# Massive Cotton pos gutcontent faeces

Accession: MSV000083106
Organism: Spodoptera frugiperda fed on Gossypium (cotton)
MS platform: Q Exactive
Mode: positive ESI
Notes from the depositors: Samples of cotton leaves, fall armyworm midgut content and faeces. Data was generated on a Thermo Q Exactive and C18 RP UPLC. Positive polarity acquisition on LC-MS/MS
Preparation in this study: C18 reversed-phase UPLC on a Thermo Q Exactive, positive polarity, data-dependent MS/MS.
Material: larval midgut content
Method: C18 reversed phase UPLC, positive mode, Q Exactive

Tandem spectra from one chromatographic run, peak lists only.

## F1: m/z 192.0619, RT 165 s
peakList:
  58.9362: 513
  58.9612: 555
  92.0466: 495
  100.0247: 630
  105.9632: 570
  106.9668: 823
  110.0091: 2469
  128.0195: 9999
  146.0298: 1295

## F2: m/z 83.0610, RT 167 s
peakList:
  62.0246: 3767
  63.0233: 1318
  63.9848: 520
  71.0298: 9999
  72.0286: 4333
  80.0349: 663
  83.0611: 4741

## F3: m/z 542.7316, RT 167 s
peakList:
  122.9249: 9999
  206.8860: 9896
  290.8474: 3347

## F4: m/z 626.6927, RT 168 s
peakList:
  122.9249: 9999
  206.8860: 9804
  290.8473: 5722

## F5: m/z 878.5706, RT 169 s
peakList:
  122.9249: 7489
  206.8861: 9999
  290.8475: 7226
  336.8433: 503
  374.8086: 912
  458.7712: 1208

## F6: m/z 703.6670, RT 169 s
peakList:
  75.9815: 521
  119.1135: 517
  119.8870: 527
  122.9249: 9999
  124.9230: 1626
  197.8997: 560
  206.8860: 6830
  208.8841: 2004
  289.0707: 646
  290.8481: 3508
  292.8459: 1031
  333.1636: 550
  612.7747: 623

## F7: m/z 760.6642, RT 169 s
peakList:
  122.9249: 9999
  190.9127: 1710
  206.8859: 6318
  274.8735: 6108
  290.8474: 4777
  358.8346: 791
  418.1438: 557
  426.8217: 420
  442.7960: 585

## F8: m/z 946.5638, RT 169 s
peakList:
  122.9248: 9999
  190.9120: 848
  206.8860: 9477
  274.8732: 1960
  290.8473: 8578
  358.8351: 1016
  374.8100: 630
  442.7960: 1313
  458.7708: 1467
  526.7570: 745
  542.7299: 440

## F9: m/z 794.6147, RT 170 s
peakList:
  122.9249: 8695
  206.8860: 9999
  290.8474: 8900
  374.8086: 792
  458.7704: 1065

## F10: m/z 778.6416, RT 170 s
peakList:
  122.9249: 9999
  190.9119: 665
  206.8861: 9721
  274.8735: 2495
  290.8474: 6972
  358.8343: 427
  374.8086: 436
  442.7967: 783

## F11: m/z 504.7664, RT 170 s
peakList:
  122.9249: 9999
  216.1078: 968
  252.8828: 2295
  336.8441: 3930

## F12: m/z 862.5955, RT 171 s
peakList:
  122.9248: 9999
  124.9230: 2420
  190.9119: 1119
  206.8860: 9530
  208.8837: 3527
  274.8734: 2279
  276.8710: 731
  290.8474: 6269
  292.8452: 3593
  358.8340: 683
  442.7963: 915
  444.7940: 788
  458.7682: 745
  460.7662: 575

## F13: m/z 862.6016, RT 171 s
peakList:
  122.9249: 8739
  190.9120: 925
  206.8860: 9999
  216.7991: 528
  274.8730: 2397
  290.8475: 7441
  358.8349: 529
  374.8078: 487
  442.7960: 861
  458.7698: 829

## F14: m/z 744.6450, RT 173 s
peakList:
  88.0448: 737
  122.9248: 9999
  124.9229: 1186
  132.0628: 738
  165.0572: 713
  190.9111: 679
  206.8860: 6376
  280.7987: 655
  290.8470: 3537
  359.1881: 684
  458.7723: 788
  468.3745: 731
  555.1602: 644
  659.1111: 717

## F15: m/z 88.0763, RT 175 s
peakList:
  70.0658: 1954
  71.0498: 9999
  88.0763: 2629

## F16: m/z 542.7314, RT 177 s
peakList:
  122.9248: 9818
  206.8859: 9999
  290.8474: 3169

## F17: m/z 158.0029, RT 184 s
peakList:
  70.9425: 569
  78.9977: 1372
  84.9604: 1399
  95.9740: 456
  97.0082: 1649
  106.9925: 7900
  111.9689: 4545
  125.0029: 9999
  129.9793: 1175
  139.9635: 436
  158.0028: 408

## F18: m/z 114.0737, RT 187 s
peakList:
  72.9378: 9999
  73.0475: 3469
  90.9483: 2956
  91.0580: 4089

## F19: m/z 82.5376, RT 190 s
peakList:
  62.0245: 2355
  71.0298: 9999
  80.0349: 536

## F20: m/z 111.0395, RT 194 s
peakList:
  56.9655: 605
  70.0132: 463
  70.0658: 1808
  78.9995: 1005
  79.0186: 500
  88.0049: 9999
  97.0102: 1322

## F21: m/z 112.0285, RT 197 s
peakList:
  56.9655: 1249
  66.0051: 1214
  75.0104: 7851
  81.0104: 479
  84.0156: 9999
  89.0026: 976
  90.0156: 577
  93.0208: 553

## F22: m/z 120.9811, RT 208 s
peakList:
  58.0660: 479
  60.0770: 588
  79.0547: 440
  84.9604: 9999
  102.9705: 740

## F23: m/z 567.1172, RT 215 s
peakList:
  98.9871: 1792
  128.0136: 1004
  159.0192: 9999
  171.0190: 2983
  177.0297: 6108
  189.0297: 1564
  215.0088: 763
  219.0515: 2023
  231.0515: 8661
  243.0515: 769
  287.0413: 1825
  331.0311: 3549
  374.0374: 1617
  391.0634: 872

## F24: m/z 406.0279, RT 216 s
peakList:
  131.9619: 4943
  174.9676: 9457
  175.9995: 4211
  202.0021: 7934
  202.9866: 3916
  203.0102: 8832
  203.9941: 9999
  215.0098: 4350
  219.0053: 5781
  230.0213: 3471
  245.0081: 5200
  262.0107: 7021
  273.0269: 7031
  316.0336: 4196

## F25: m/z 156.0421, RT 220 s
peakList:
  55.9351: 773
  56.0070: 462
  60.0451: 529
  72.9376: 665
  74.0971: 801
  96.9381: 547
  110.0716: 1792
  113.9642: 523
  130.0633: 740
  132.9585: 1544
  132.9822: 1643
  146.9611: 781
  150.9689: 990
  156.0423: 9999

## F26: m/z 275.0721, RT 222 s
peakList:
  100.0250: 594
  118.0352: 865
  126.0402: 3022
  144.0507: 9999
  154.0352: 1260
  161.9608: 475
  162.0612: 3518
  170.0300: 6777
  172.0456: 3447
  188.0405: 9242
  198.0249: 723
  205.9507: 550
  216.0355: 7704
  234.0460: 4260

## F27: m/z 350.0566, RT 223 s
peakList:
  103.0244: 1190
  129.0400: 1301
  139.0242: 1066
  144.0505: 1196
  155.0193: 1044
  157.0349: 2575
  173.0294: 1328
  201.0245: 3108
  211.0086: 1031
  216.0352: 1012
  219.0348: 1056
  229.0194: 6454
  273.0089: 5761
  291.0198: 9999

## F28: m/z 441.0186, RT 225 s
peakList:
  128.9861: 481
  144.9810: 469
  154.9653: 471
  172.9758: 4035
  190.9865: 6518
  208.9970: 4018
  217.0021: 419
  244.9965: 900
  270.9760: 1096
  288.9869: 6430
  306.9974: 9999

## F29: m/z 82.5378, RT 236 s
peakList:
  54.9084: 438
  62.0244: 2541
  71.0298: 9999

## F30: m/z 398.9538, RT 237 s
peakList:
  149.0452: 409
  167.0555: 825
  170.9141: 1171
  188.9248: 1113
  226.9405: 2888
  244.9510: 1451
  250.8804: 4094
  267.8835: 424
  268.8910: 9999
  306.9066: 2070
  324.9172: 2324
  362.9327: 444
  380.9436: 3340
  398.9542: 2995
